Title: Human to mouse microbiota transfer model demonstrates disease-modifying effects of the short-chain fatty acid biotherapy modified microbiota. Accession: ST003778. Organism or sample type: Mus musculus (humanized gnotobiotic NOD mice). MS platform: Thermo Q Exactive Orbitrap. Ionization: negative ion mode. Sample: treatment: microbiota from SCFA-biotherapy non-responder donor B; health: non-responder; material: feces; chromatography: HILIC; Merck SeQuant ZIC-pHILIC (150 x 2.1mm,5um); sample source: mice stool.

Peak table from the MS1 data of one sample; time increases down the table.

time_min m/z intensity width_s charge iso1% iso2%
10.79 438.104 1.4e6 11 - - -
10.79 261.088 8.1e5 17 - - -
10.79 278.096 6.2e5 36 - - -
10.79 225.077 5.9e5 18 - - -
10.79 205.968 5.8e5 17 - - -
10.79 269.114 5.6e5 11 - - -
10.79 166.061 3.2e5 8 - - -
10.79 169.018 3.1e5 12 - - -
10.79 283.155 3.0e5 8 - - -
10.80 370.113 1.1e6 15 - - -
10.80 192.005 8.6e5 12 - - -
10.80 322.093 5.6e5 20 - - -
10.80 457.062 5.1e5 6 - - -
10.80 118.029 4.5e5 15 - - -
10.80 283.264 4.5e5 16 - - -
10.82 474.126 2.1e6 11 - - -
10.82 268.020 1.5e6 17 - - -
10.82 187.061 1.5e6 35 - - -
10.82 362.063 1.4e6 10 - - -
10.82 435.080 1.4e6 13 - - -
10.82 123.902 1.2e6 199 - - -
10.82 434.076 1.1e6 11 - - -
10.82 194.057 1.0e6 23 - - -
10.82 123.056 6.3e5 29 - - -
10.82 259.046 6.0e5 20 - - -
10.82 144.045 5.9e5 16 - - -
10.82 384.094 5.2e5 8 - - -
10.82 318.083 4.9e5 17 - - -
10.82 294.120 3.6e5 7 - - -
10.82 171.030 3.4e5 21 - - -
10.83 147.031 1.6e6 26 - - -
10.83 188.035 1.5e6 15 - - -
10.83 248.077 1.2e6 18 - - -
10.83 496.108 8.9e5 11 - - -
10.83 244.019 8.1e5 18 - - -
10.83 125.900 7.8e5 185 - - -
10.83 224.092 6.5e5 19 - - -
10.83 433.088 5.9e5 17 - - -
10.83 392.098 5.0e5 13 - - -
10.83 249.005 4.9e5 24 - - -
10.83 134.061 4.5e5 17 - - -
10.83 92.065 4.5e5 26 - - -
10.83 122.025 3.0e5 6 - - -
10.85 206.072 2.5e6 10 - - -
10.85 269.043 2.3e6 15 - - -
10.85 282.029 1.7e6 15 - - -
10.85 206.089 7.3e5 9 - - -
10.85 153.029 7.0e5 19 - - -
10.85 250.039 6.9e5 19 - - -
10.85 170.046 4.8e5 18 - - -
10.85 398.054 4.8e5 10 - - -
10.85 223.082 4.1e5 35 - - -
10.85 96.960 3.7e5 15 - - -
10.86 289.055 2.7e6 16 - - -
10.86 206.062 2.6e6 17 - - -
10.86 288.109 1.6e6 39 - - -
10.86 535.153 9.1e5 11 - - -
10.86 128.072 8.1e5 15 - - -
10.86 475.129 5.8e5 9 - - -
10.86 108.050 5.8e5 15 - - -
10.86 188.101 5.0e5 15 - - -
10.86 162.063 4.6e5 16 - - -
10.86 157.013 4.4e5 11 - - -
10.86 212.983 3.0e5 9 - - -
10.86 114.936 2.6e5 38 - - -
10.88 242.022 2.3e6 15 - - -
10.88 169.051 1.3e6 17 - - -
10.88 93.045 8.0e5 25 - - -
10.88 476.119 6.7e5 15 - - -
10.88 314.087 4.5e5 13 - - -
10.88 357.225 3.0e5 21 - - -
10.89 307.065 1.3e6 16 - - -
10.89 329.048 7.9e5 17 - - -
10.89 189.077 4.7e5 14 - - -
10.89 124.016 3.3e5 22 - - -
10.91 305.125 2.5e6 15 - - -
10.91 351.055 2.2e6 14 - - -
10.91 272.125 1.8e6 21 - - -
10.91 227.047 8.1e5 5 - - -
10.91 285.109 5.8e5 23 - - -
10.91 255.110 5.7e5 15 - - -
10.91 262.004 3.5e5 4 - - -
10.91 194.093 3.2e5 10 - - -
10.92 363.130 6.5e5 10 - - -
10.92 264.074 5.7e5 26 - - -
10.92 192.998 5.5e5 12 - - -
10.92 341.087 5.4e5 28 - - -
10.92 216.098 4.8e5 16 - - -
10.92 257.078 3.5e5 15 - - -
10.92 289.141 2.8e5 11 - - -
10.94 218.111 9.6e5 12 - - -
10.94 261.062 7.3e5 32 - - -
10.94 350.071 6.4e5 13 - - -
10.94 271.094 5.8e5 28 - - -
10.94 135.026 3.3e5 7 - - -
10.95 129.019 4.5e5 13 - - -
10.95 365.099 4.2e5 15 - - -
10.95 248.113 4.2e5 7 - - -
10.95 387.188 4.1e5 42 - - -
10.95 283.264 3.8e5 65 - - -
10.95 256.236 3.3e5 57 - - -
10.95 390.151 3.1e5 25 - - -
10.95 114.020 3.1e5 15 - - -
10.97 146.046 1.5e6 27 - - -
10.97 397.161 1.3e6 26 1 25 -
10.97 131.035 1.1e6 17 - - -
10.97 175.025 1.0e6 15 - - -
10.97 276.097 4.5e5 10 - - -
10.97 413.164 4.0e5 23 - - -
10.98 299.136 2.7e6 15 1 14 -
10.98 226.980 4.8e5 5 - - -
10.98 213.052 2.9e5 13 - - -
11.00 382.136 4.5e5 20 - - -
11.00 283.130 4.5e5 20 - - -
11.00 186.049 3.3e5 16 - - -
11.00 277.217 3.3e5 44 - - -
11.00 309.146 3.1e5 12 - - -
11.00 252.099 3.1e5 14 - - -
11.00 113.036 2.9e5 14 - - -
11.00 158.064 2.7e5 12 - - -
11.01 256.094 1.5e6 28 - - -
11.03 137.104 2.0e6 16 - - -
11.03 131.091 1.3e6 15 - - -
11.03 265.093 7.8e5 56 - - -
11.03 135.066 6.4e5 30 - - -
11.03 191.020 3.7e5 14 - - -
11.03 253.119 2.9e5 30 - - -
11.03 679.356 2.8e5 14 - - -
11.04 323.078 8.3e5 25 - - -
11.04 254.103 7.0e5 24 - - -
11.04 163.040 4.9e5 15 - - -
11.04 115.004 4.8e5 25 - - -
11.04 211.072 4.1e5 19 - - -
11.04 150.042 4.1e5 18 - - -
11.04 360.141 3.5e5 19 - - -
11.04 434.177 3.0e5 11 - - -
11.04 270.110 2.6e5 15 - - -
11.04 266.066 2.6e5 84 - - -
11.06 279.098 1.0e6 19 - - -
11.06 144.030 5.2e5 16 - - -
11.06 173.009 3.5e5 13 - - -
11.06 369.141 3.1e5 17 - - -
11.06 411.136 3.0e5 26 - - -
11.07 176.056 1.5e6 29 - - -
11.07 154.051 8.6e5 24 - - -
11.07 515.155 5.6e5 17 - - -
11.07 197.082 5.3e5 26 - - -
11.07 282.057 5.0e5 25 - - -
11.07 325.115 4.2e5 20 - - -
11.07 197.022 3.5e5 14 - - -
11.07 174.041 2.9e5 16 - - -
11.07 251.023 2.8e5 13 - - -
11.09 261.134 1.1e6 14 - - -
11.09 276.073 1.1e6 17 - - -
11.09 138.020 3.9e5 20 - - -
11.09 346.114 3.6e5 41 - - -
11.09 182.057 3.3e5 25 - - -
11.09 216.060 3.2e5 17 - - -
11.09 470.189 2.6e5 11 - - -
11.10 252.088 6.8e5 46 - - -
11.10 332.078 6.8e5 16 - - -
11.10 181.060 5.4e5 22 - - -
11.10 513.139 3.5e5 21 - - -
11.10 468.147 3.3e5 20 - - -
11.10 250.072 3.2e5 23 - - -
11.10 111.045 3.1e5 30 - - -
11.10 199.061 2.8e5 27 - - -
11.10 224.058 2.7e5 11 - - -
11.12 174.077 2.2e6 17 - - -
11.12 285.061 6.6e5 33 - - -
11.12 347.114 5.0e5 22 - - -
11.12 241.083 4.6e5 23 - - -
11.12 336.108 4.1e5 15 - - -
11.12 171.077 3.7e5 16 - - -
11.12 157.572 2.7e5 7 - - -
11.12 216.051 2.7e5 21 - - -
11.13 565.119 5.8e5 19 - - -
11.13 207.030 3.3e5 24 - - -
11.13 275.113 2.7e5 16 - - -
11.15 276.109 1.1e6 86 - - -
11.15 204.030 9.4e5 15 - - -
11.15 277.129 5.3e5 32 - - -
11.15 467.140 5.0e5 33 - - -
11.15 234.052 4.5e5 17 - - -
11.15 117.019 4.3e5 32 - - -
11.15 225.038 3.7e5 16 - - -
11.15 243.061 3.0e5 18 - - -
11.15 173.101 2.7e5 26 - - -
11.16 137.036 2.0e6 20 - - -
11.16 385.173 4.1e5 18 - - -
11.16 323.123 3.9e5 18 - - -
11.16 308.125 3.7e5 26 - - -
11.18 309.107 2.4e6 17 1 14 -
11.18 89.024 1.3e6 15 - - -
11.18 191.083 8.6e5 15 - - -
11.18 296.100 7.3e5 28 - - -
11.18 197.093 5.4e5 21 - - -
11.18 190.051 2.6e5 22 - - -
11.19 267.096 1.4e6 34 - - -
11.19 179.082 8.8e5 18 - - -
11.19 259.071 4.3e5 13 - - -
11.19 510.192 3.0e5 10 - - -
11.19 430.135 2.7e5 27 - - -
11.19 366.137 2.7e5 46 - - -
11.19 172.025 2.6e5 23 - - -
11.19 344.099 2.6e5 18 - - -
11.21 244.045 2.2e6 16 - - -
11.21 288.128 8.9e5 17 1 18 -
11.21 218.067 8.6e5 32 - - -
11.21 291.073 5.5e5 28 - - -
11.21 397.186 4.9e5 19 - - -
11.21 184.025 3.2e5 21 - - -
11.23 273.062 1.6e6 31 - - -
11.23 239.104 1.5e6 15 - - -
11.23 197.013 8.7e5 17 - - -
11.23 284.045 8.4e5 16 - - -
11.23 253.072 4.7e5 57 - - -
11.23 292.104 3.6e5 33 - - -
11.23 231.076 2.6e5 12 - - -
11.24 260.077 1.3e6 26 - - -
11.24 178.073 1.1e6 16 - - -
11.24 219.051 1.0e6 25 - - -
11.24 157.051 9.9e5 33 - - -
11.24 167.002 7.7e5 13 - - -
11.24 93.045 5.5e5 16 - - -
11.24 325.098 5.0e5 16 - - -
11.24 288.082 4.2e5 26 - - -
11.24 351.156 4.1e5 30 - - -
11.24 324.105 3.9e5 26 - - -
11.26 421.135 1.7e6 35 1 25 -
11.26 128.035 1.6e6 73 - - -
11.26 350.121 8.9e5 31 - - -
11.26 446.178 8.3e5 16 - - -
11.26 212.068 4.4e5 22 - - -
11.26 266.027 4.3e5 14 - - -
11.26 150.075 3.7e5 15 - - -
11.26 424.145 3.2e5 24 - - -
11.27 189.088 2.3e6 30 1 11 -
11.27 177.077 2.0e6 19 - - -
11.27 239.057 3.5e5 36 - - -
11.27 158.041 3.0e5 5 - - -
11.27 169.051 2.7e5 9 - - -
11.27 333.130 2.6e5 16 - - -
11.29 319.082 2.4e6 17 1 14 -
11.29 89.024 9.7e5 10 - - -
11.29 319.061 8.7e5 16 - - -
11.29 217.119 6.9e5 15 - - -
11.29 180.028 5.8e5 19 - - -
11.29 372.129 3.0e5 38 - - -
11.30 159.038 6.5e5 15 - - -
11.30 391.124 3.4e5 37 - - -
11.32 449.130 9.1e5 20 1 26 -
11.32 210.077 7.2e5 15 - - -
11.32 281.113 6.2e5 38 - - -
11.32 188.056 5.3e5 31 - - -
11.32 153.019 5.0e5 19 - - -
11.32 361.092 4.7e5 17 - - -
11.32 339.072 2.7e5 22 - - -
11.32 195.030 2.6e5 21 - - -
11.33 333.096 2.6e6 17 1 12 -
11.33 269.114 1.3e6 22 - - -
11.33 258.098 8.5e5 45 - - -
11.33 209.013 6.6e5 27 - - -
11.33 413.168 4.0e5 19 - - -
11.33 198.090 3.8e5 17 - - -
11.33 355.151 2.8e5 27 - - -
11.33 196.028 2.7e5 12 - - -
11.35 176.002 8.8e5 14 - - -
11.35 145.051 5.9e5 24 - - -
11.35 310.094 5.2e5 54 - - -
11.36 219.099 6.3e5 33 - - -
11.36 292.082 5.8e5 15 - - -
11.36 171.066 4.8e5 16 - - -
11.36 154.057 3.5e5 13 - - -
11.36 328.103 3.0e5 30 - - -
11.38 214.083 5.3e5 35 - - -
11.38 219.087 4.8e5 31 - - -
11.38 273.080 3.3e5 17 - - -
11.38 402.140 2.6e5 21 - - -
11.39 300.121 1.2e6 30 - - -
11.39 432.150 4.6e5 69 - - -
11.39 262.072 2.7e5 20 - - -
11.41 244.082 1.0e6 69 - - -
11.41 229.083 5.5e5 31 - - -
11.41 355.102 4.0e5 34 - - -
11.41 294.109 3.4e5 25 - - -
11.41 150.056 2.9e5 24 - - -
11.42 282.029 5.5e5 15 - - -
11.42 188.093 2.9e5 39 - - -
11.42 162.049 2.6e5 27 - - -
11.44 181.051 1.0e6 19 - - -
11.44 257.067 1.0e6 25 - - -
11.44 261.099 2.7e5 34 - - -
11.45 329.086 3.2e5 46 - - -
11.45 170.046 2.6e5 79 - - -
11.47 302.137 7.9e5 38 - - -
11.47 184.073 3.9e5 17 - - -
11.48 172.098 2.2e6 36 - - -
11.48 389.173 8.8e5 21 1 31 -
11.48 740.493 4.6e5 26 - - -
11.48 329.219 4.5e5 23 - - -
11.48 273.134 3.6e5 17 - - -
11.48 325.153 3.6e5 28 - - -
11.48 187.025 3.4e5 29 - - -
11.48 371.097 3.3e5 17 - - -
11.48 360.128 2.6e5 14 - - -
11.50 292.050 1.4e6 16 - - -
11.50 232.083 1.1e6 60 - - -
11.50 185.093 9.3e5 21 - - -
11.52 267.047 1.3e6 15 - - -
11.52 368.082 3.1e5 17 - - -
11.53 327.072 1.7e6 17 1 14 -
11.53 172.062 8.5e5 30 - - -
11.53 199.025 5.0e5 19 - - -
11.53 236.023 3.7e5 13 - - -
11.53 270.110 3.1e5 25 - - -
11.53 275.125 2.8e5 36 - - -
11.55 225.065 8.5e5 20 - - -
11.55 114.020 2.6e5 26 - - -
11.56 204.087 1.0e6 28 - - -
11.56 203.013 3.7e5 15 - - -
11.56 184.098 2.8e5 16 - - -
11.56 146.966 2.6e5 13 - - -
11.58 216.114 2.0e6 17 - - -
11.58 228.099 1.1e6 16 - - -
11.58 313.104 6.5e5 20 - - -
11.58 124.991 4.3e5 13 - - -
11.58 239.068 3.5e5 15 - - -
11.58 155.046 3.2e5 26 - - -
11.58 386.092 2.6e5 17 - - -
11.59 175.061 1.1e6 49 - - -
11.59 197.046 7.8e5 21 - - -
11.59 121.029 7.5e5 17 - - -
11.59 222.071 2.9e5 14 - - -
11.59 223.028 2.8e5 12 - - -
11.61 514.325 2.1e6 25 1 31 -
11.61 293.114 6.1e5 73 - - -
11.61 202.120 3.1e5 17 - - -
11.61 349.090 2.6e5 26 - - -
11.62 171.041 1.3e6 17 - - -
11.62 303.120 5.5e5 41 - - -
11.62 256.167 3.5e5 16 - - -
11.62 369.166 3.0e5 17 - - -
11.62 403.103 3.0e5 22 - - -
11.64 283.078 2.0e6 14 - - -
11.64 343.163 1.9e6 18 1 16 -
11.64 187.109 5.9e5 16 - - -
11.64 414.139 5.0e5 28 1 30 -
11.64 321.062 3.5e5 17 - - -
11.64 238.095 3.4e5 18 - - -
11.64 275.089 3.1e5 51 - - -
11.65 285.094 4.5e5 20 - - -
11.65 138.056 3.9e5 50 - - -
11.65 378.140 3.1e5 39 - - -
11.67 185.057 1.1e6 23 - - -
11.67 147.030 7.6e5 17 - - -
11.67 129.019 5.5e5 24 - - -
11.67 160.098 4.7e5 12 - - -
11.70 288.071 7.2e5 19 - - -
11.70 256.059 4.4e5 15 - - -
11.70 311.076 4.0e5 70 - - -
11.70 223.072 3.3e5 17 - - -
11.71 138.067 4.0e5 25 - - -
11.71 385.110 3.9e5 21 - - -
11.71 206.075 3.4e5 25 - - -
11.71 180.066 3.2e5 25 - - -
11.71 268.094 2.8e5 22 - - -
11.71 308.135 2.6e5 30 - - -
11.73 373.174 8.3e5 77 - - -
11.73 183.049 7.2e5 17 - - -
11.73 455.167 4.5e5 24 - - -
11.73 212.032 3.3e5 13 - - -
11.73 269.078 3.0e5 20 - - -
11.74 175.072 9.3e5 35 - - -
11.74 306.119 8.8e5 70 - - -
11.74 172.991 6.4e5 17 - - -
11.74 167.035 4.4e5 22 - - -
11.74 416.214 2.7e5 23 - - -
11.76 223.061 3.8e5 18 - - -
11.76 152.030 3.7e5 15 - - -
11.76 164.035 3.4e5 18 - - -
11.76 334.114 3.4e5 48 - - -
11.78 307.086 1.8e6 16 - - -
11.78 153.039 1.4e6 17 2 16 -
11.78 133.051 7.6e5 28 - - -
11.78 173.008 6.7e5 15 - - -
11.78 247.082 5.3e5 25 - - -
11.78 217.036 5.1e5 25 - - -
11.78 332.147 4.3e5 46 - - -
11.78 511.177 3.2e5 17 - - -
11.78 306.065 2.9e5 45 - - -
11.78 372.129 2.7e5 11 - - -
11.78 257.126 2.7e5 16 - - -
11.79 347.146 5.7e5 22 - - -
11.79 227.056 4.4e5 61 - - -
11.81 274.141 2.0e6 17 1 12 -
11.81 329.147 7.3e5 26 1 16 -
11.81 313.056 5.1e5 22 - - -
11.81 298.092 3.9e5 28 - - -
11.82 318.083 1.8e6 20 - - -
